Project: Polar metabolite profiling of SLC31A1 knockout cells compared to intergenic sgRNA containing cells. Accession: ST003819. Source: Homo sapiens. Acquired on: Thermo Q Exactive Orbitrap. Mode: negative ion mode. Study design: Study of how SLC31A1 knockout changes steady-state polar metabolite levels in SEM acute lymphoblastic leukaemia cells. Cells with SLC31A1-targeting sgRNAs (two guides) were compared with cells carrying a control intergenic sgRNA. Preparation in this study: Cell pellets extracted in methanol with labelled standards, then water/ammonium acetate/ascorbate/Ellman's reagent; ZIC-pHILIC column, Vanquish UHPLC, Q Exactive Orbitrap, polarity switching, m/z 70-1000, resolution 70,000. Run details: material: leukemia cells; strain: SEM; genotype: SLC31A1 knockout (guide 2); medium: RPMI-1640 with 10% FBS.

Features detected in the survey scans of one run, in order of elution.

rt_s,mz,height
711,154.003,3.2e5
711,407.083,2.1e5
711,170.010,2.0e5
711,389.053,1.5e5
711,313.020,1.3e5
711,327.036,1.2e5
711,393.982,1.0e5
711,297.025,9.7e4
712,305.052,1.1e6
712,197.978,8.3e5
712,403.052,3.5e5
712,168.981,3.2e5
712,317.052,2.2e5
712,154.014,2.1e5
712,251.004,1.5e5
712,447.078,1.5e5
712,330.960,1.4e5
712,193.035,1.0e5
713,140.983,1.2e6
713,173.009,8.7e5
713,279.036,6.9e5
713,389.985,6.7e5
713,153.990,3.4e5
713,425.038,2.5e5
713,175.025,1.6e5
713,189.004,1.4e5
713,357.047,1.2e5
713,467.962,1.1e5
713,304.031,1.1e5
713,429.068,9.6e4
713,301.020,9.2e4
713,353.073,8.9e4
714,360.971,1.0e6
714,281.997,6.7e5
714,108.004,4.7e5
714,197.914,4.0e5
714,468.959,3.6e5
714,269.014,2.9e5
714,187.025,2.9e5
714,157.014,2.6e5
